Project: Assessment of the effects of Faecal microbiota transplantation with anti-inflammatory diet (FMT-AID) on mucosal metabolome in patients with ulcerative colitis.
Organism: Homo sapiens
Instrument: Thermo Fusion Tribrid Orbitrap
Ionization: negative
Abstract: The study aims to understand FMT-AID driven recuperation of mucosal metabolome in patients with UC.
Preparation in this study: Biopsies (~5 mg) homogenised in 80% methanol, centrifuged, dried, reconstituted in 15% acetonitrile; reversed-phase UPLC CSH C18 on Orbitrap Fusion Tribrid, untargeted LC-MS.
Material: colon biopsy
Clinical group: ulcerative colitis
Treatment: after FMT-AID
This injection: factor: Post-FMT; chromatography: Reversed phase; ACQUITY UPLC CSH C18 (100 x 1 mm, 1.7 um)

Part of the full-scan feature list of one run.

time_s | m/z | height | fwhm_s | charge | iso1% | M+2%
155 | 387.9848 | 7.9e4 | 25 | 1 | 11 | -
155 | 473.0740 | 6.3e4 | 18 | 1 | 15 | -
155 | 333.0577 | 4.0e4 | 20 | - | - | -
155 | 289.0775 | 3.7e4 | 20 | - | - | -
155 | 289.0584 | 3.7e4 | 16 | - | - | -
155 | 289.0128 | 3.5e4 | 14 | - | - | -
155 | 331.0785 | 3.5e4 | 21 | - | - | -
155 | 318.9997 | 3.3e4 | 30 | - | - | -
155 | 243.0199 | 3.0e4 | 14 | - | - | -
155 | 243.0698 | 2.8e4 | 21 | - | - | -
155 | 289.0603 | 2.7e4 | 14 | - | - | -
155 | 191.9462 | 2.5e4 | 46 | - | - | -
155 | 373.0202 | 2.0e4 | 18 | - | - | -
155 | 289.1250 | 1.7e4 | 20 | - | - | -
155 | 361.9977 | 1.7e4 | 32 | 1 | 36 | -
155 | 317.0628 | 1.4e4 | 25 | - | - | -
155 | 327.0239 | 1.4e4 | 39 | - | - | -
155 | 305.9980 | 1.2e4 | 16 | - | - | -
155 | 72.2667 | 1.2e4 | 20 | - | - | -
155 | 289.0828 | 1.1e4 | 21 | - | - | -
155 | 541.0613 | 1.1e4 | 12 | - | - | -
155 | 419.0258 | 8.5e3 | 9 | - | - | -
155 | 347.0734 | 8.1e3 | 20 | - | - | -
155 | 409.0269 | 7.8e3 | 14 | - | - | -
155 | 155.0349 | 7.5e3 | 28 | - | - | -
155 | 304.0415 | 7.3e3 | 12 | - | - | -
155 | 326.9812 | 6.6e3 | 11 | - | - | -
157 | 284.0257 | 1.5e4 | 30 | - | - | -
157 | 328.0328 | 9.5e3 | 12 | - | - | -
159 | 321.0154 | 5.8e4 | 30 | - | - | -
159 | 406.1045 | 4.1e4 | 23 | - | - | -
159 | 276.0176 | 2.8e4 | 18 | - | - | -
159 | 330.0610 | 2.1e4 | 35 | - | - | -
159 | 389.0028 | 2.0e4 | 16 | - | - | -
159 | 360.0991 | 1.8e4 | 25 | - | - | -
159 | 370.9978 | 1.8e4 | 12 | - | - | -
159 | 418.0927 | 1.3e4 | 14 | - | - | -
159 | 474.0920 | 1.2e4 | 21 | - | - | -
159 | 212.0235 | 1.1e4 | 153 | - | - | -
159 | 412.0610 | 8.5e3 | 14 | - | - | -
159 | 360.1278 | 8.2e3 | 30 | - | - | -
161 | 275.0102 | 7.1e4 | 32 | - | - | -
161 | 278.0182 | 2.1e4 | 28 | - | - | -
161 | 231.0200 | 1.8e4 | 28 | - | - | -
161 | 260.0453 | 1.7e4 | 27 | - | - | -
161 | 342.9971 | 1.4e4 | 12 | - | - | -
161 | 363.1073 | 1.4e4 | 23 | - | - | -
161 | 232.9446 | 1.2e4 | 87 | - | - | -
161 | 326.9721 | 9.3e3 | 18 | - | - | -
161 | 280.0138 | 9.3e3 | 27 | - | - | -
161 | 259.9339 | 8.8e3 | 34 | - | - | -
161 | 413.0333 | 8.3e3 | 32 | - | - | -
161 | 293.9820 | 6.6e3 | 39 | - | - | -
162 | 91.0134 | 4.1e4 | 11 | - | - | -
162 | 329.0853 | 1.9e4 | 11 | - | - | -
162 | 146.9232 | 1.4e4 | 20 | - | - | -
162 | 132.0123 | 6.5e3 | 16 | - | - | -
164 | 342.1196 | 2.4e4 | 25 | - | - | -
164 | 382.0312 | 6.0e3 | 11 | - | - | -
166 | 164.9570 | 5.2e4 | 110 | - | - | -
166 | 174.0230 | 1.4e4 | 20 | - | - | -
166 | 283.8930 | 1.1e4 | 71 | - | - | -
166 | 336.0601 | 1.1e4 | 12 | - | - | -
166 | 116.9312 | 8.6e3 | 9 | - | - | -
166 | 245.9470 | 7.0e3 | 18 | - | - | -
166 | 173.1183 | 6.0e3 | 27 | - | - | -
168 | 98.9557 | 3.3e4 | 174 | - | - | -
168 | 184.9159 | 3.0e4 | 91 | - | - | -
168 | 391.9005 | 2.5e4 | 76 | - | - | -
168 | 204.9667 | 1.6e4 | 110 | - | - | -
168 | 357.9243 | 1.0e4 | 16 | - | - | -
168 | 242.1763 | 8.8e3 | 51 | - | - | -
168 | 237.0882 | 7.5e3 | 11 | - | - | -
168 | 142.9288 | 7.4e3 | 9 | - | - | -
168 | 544.2374 | 7.1e3 | 14 | - | - | -
168 | 85.0293 | 7.0e3 | 66 | - | - | -
168 | 254.9171 | 6.9e3 | 30 | - | - | -
168 | 196.9411 | 5.5e3 | 14 | - | - | -
169 | 511.1433 | 1.6e4 | 14 | - | - | -
169 | 188.8876 | 8.9e3 | 80 | - | - | -
169 | 159.0105 | 8.5e3 | 57 | - | - | -
169 | 240.8709 | 6.7e3 | 7 | - | - | -
169 | 127.0035 | 6.4e3 | 12 | - | - | -
171 | 347.1098 | 1.5e4 | 28 | - | - | -
171 | 283.9027 | 1.2e4 | 85 | - | - | -
171 | 164.8954 | 8.3e3 | 60 | - | - | -
171 | 170.9414 | 7.0e3 | 35 | - | - | -
173 | 303.0836 | 7.2e4 | 25 | 1 | 12 | -
173 | 198.9364 | 4.9e4 | 83 | - | - | -
173 | 164.9474 | 4.8e4 | 99 | - | - | -
173 | 154.9751 | 3.9e4 | 223 | - | - | -
173 | 146.9385 | 2.6e4 | 78 | - | - | -
173 | 142.9961 | 2.6e4 | 105 | - | - | -
173 | 162.8933 | 1.9e4 | 117 | - | - | -
173 | 285.0730 | 1.7e4 | 21 | - | - | -
173 | 241.8921 | 1.5e4 | 69 | - | - | -
173 | 399.0101 | 1.4e4 | 92 | - | - | -
173 | 242.0105 | 1.1e4 | 18 | - | - | -
173 | 123.9463 | 1.0e4 | 110 | - | - | -
173 | 325.0655 | 1.0e4 | 23 | - | - | -
173 | 229.0831 | 9.2e3 | 20 | - | - | -
173 | 168.9811 | 8.8e3 | 92 | - | - | -
173 | 184.8897 | 8.4e3 | 67 | - | - | -
173 | 309.8701 | 6.8e3 | 48 | - | - | -
173 | 203.9364 | 6.6e3 | 55 | - | - | -
175 | 273.0019 | 8.3e4 | 169 | - | - | -
175 | 184.9856 | 5.0e4 | 149 | - | - | -
175 | 90.9938 | 4.1e4 | 25 | - | - | -
175 | 91.0128 | 3.4e4 | 14 | - | - | -
175 | 171.0275 | 3.4e4 | 12 | - | - | -
175 | 228.9967 | 3.0e4 | 117 | - | - | -
175 | 226.9276 | 1.7e4 | 106 | - | - | -
175 | 297.0317 | 1.6e4 | 34 | - | - | -
175 | 390.9814 | 1.6e4 | 71 | - | - | -
175 | 161.9356 | 1.5e4 | 73 | - | - | -
175 | 233.9106 | 1.4e4 | 107 | - | - | -
175 | 190.8884 | 1.3e4 | 169 | - | - | -
175 | 233.9469 | 1.1e4 | 71 | - | - | -
175 | 219.9313 | 1.0e4 | 92 | - | - | -
175 | 291.8652 | 9.2e3 | 66 | - | - | -
175 | 299.9191 | 8.0e3 | 14 | - | - | -
175 | 271.0574 | 7.8e3 | 23 | - | - | -
175 | 102.9330 | 7.3e3 | 18 | - | - | -
175 | 113.0606 | 6.7e3 | 23 | - | - | -
175 | 137.0355 | 6.4e3 | 34 | - | - | -
177 | 360.9709 | 6.4e4 | 82 | - | - | -
177 | 146.9232 | 2.6e4 | 16 | - | - | -
177 | 179.9362 | 2.1e4 | 73 | - | - | -
177 | 232.9981 | 1.3e4 | 11 | - | - | -
177 | 189.9315 | 1.2e4 | 114 | - | - | -
177 | 187.8888 | 8.3e3 | 71 | - | - | -
177 | 247.9626 | 7.6e3 | 9 | - | - | -
177 | 276.0210 | 6.5e3 | 18 | - | - | -
177 | 283.9134 | 6.0e3 | 12 | - | - | -
178 | 226.9181 | 2.8e4 | 96 | - | - | -
178 | 422.9413 | 1.0e4 | 82 | - | - | -
178 | 294.9839 | 1.0e4 | 99 | - | - | -
180 | 190.9284 | 5.9e4 | 76 | - | - | -
180 | 237.0915 | 3.7e4 | 14 | - | - | -
180 | 215.0674 | 2.2e4 | 64 | - | - | -
180 | 132.0123 | 8.3e3 | 59 | - | - | -
180 | 208.9319 | 8.3e3 | 69 | - | - | -
180 | 248.9096 | 7.2e3 | 30 | - | - | -
180 | 106.0225 | 6.9e3 | 27 | - | - | -
182 | 286.0253 | 1.6e4 | 20 | - | - | -
182 | 139.0399 | 7.3e3 | 21 | - | - | -
182 | 73.9704 | 7.0e3 | 59 | - | - | -
182 | 226.9661 | 4.8e3 | 12 | - | - | -
184 | 91.0131 | 3.7e4 | 18 | - | - | -
184 | 267.0645 | 2.0e4 | 27 | - | - | -
184 | 305.9318 | 1.3e4 | 76 | - | - | -
184 | 232.0286 | 1.2e4 | 18 | - | - | -
184 | 309.0222 | 9.8e3 | 67 | - | - | -
184 | 132.8677 | 8.5e3 | 51 | - | - | -
184 | 116.9423 | 7.7e3 | 37 | - | - | -
184 | 221.0820 | 7.3e3 | 67 | - | - | -
184 | 98.9642 | 6.7e3 | 46 | - | - | -
184 | 91.0990 | 5.9e3 | 43 | - | - | -
184 | 75.0158 | 5.8e3 | 14 | - | - | -
185 | 173.9261 | 3.1e4 | 75 | - | - | -
185 | 129.9362 | 2.2e4 | 75 | - | - | -
185 | 89.0335 | 1.5e4 | 41 | - | - | -
185 | 257.0781 | 1.5e4 | 23 | - | - | -
185 | 318.0613 | 1.4e4 | 25 | - | - | -
185 | 211.0976 | 8.6e3 | 51 | - | - | -
185 | 234.9774 | 8.0e3 | 66 | - | - | -
185 | 205.9156 | 7.8e3 | 50 | - | - | -
185 | 182.0458 | 6.3e3 | 14 | - | - | -
185 | 412.9997 | 6.0e3 | 16 | - | - | -
187 | 267.0240 | 1.3e4 | 14 | - | - | -
187 | 101.9407 | 1.3e4 | 112 | - | - | -
187 | 267.1217 | 1.2e4 | 25 | - | - | -
187 | 95.0249 | 1.0e4 | 281 | - | - | -
187 | 383.0847 | 9.9e3 | 18 | - | - | -
187 | 380.0510 | 9.1e3 | 57 | - | - | -
189 | 378.0809 | 2.2e4 | 18 | - | - | -
189 | 340.9931 | 1.7e4 | 185 | - | - | -
189 | 312.1090 | 8.8e3 | 14 | - | - | -
189 | 356.8308 | 6.6e3 | 37 | - | - | -
189 | 427.0071 | 6.6e3 | 18 | - | - | -
191 | 361.0907 | 4.1e4 | 16 | - | - | -
191 | 267.0670 | 2.4e4 | 12 | - | - | -
191 | 325.0323 | 2.2e4 | 27 | - | - | -
191 | 267.0818 | 2.2e4 | 20 | - | - | -
191 | 190.0721 | 2.0e4 | 20 | - | - | -
191 | 351.0620 | 1.2e4 | 21 | - | - | -
191 | 125.0355 | 1.1e4 | 121 | - | - | -
191 | 172.0615 | 1.1e4 | 243 | - | - | -
191 | 136.0403 | 8.9e3 | 128 | - | - | -
191 | 625.1240 | 8.5e3 | 9 | - | - | -
191 | 274.0053 | 7.8e3 | 32 | - | - | -
191 | 351.0350 | 6.0e3 | 16 | - | - | -
193 | 535.1546 | 7.7e4 | 12 | 1 | 19 | -
193 | 411.9961 | 6.8e4 | 21 | - | - | -
193 | 397.0316 | 6.8e4 | 23 | 1 | 19 | -
193 | 268.0710 | 6.3e4 | 21 | - | - | -
193 | 403.0486 | 5.7e4 | 27 | 1 | 15 | -
193 | 350.0720 | 4.4e4 | 28 | - | - | -
193 | 365.0411 | 4.4e4 | 21 | - | - | -
193 | 328.0901 | 4.0e4 | 25 | - | - | -
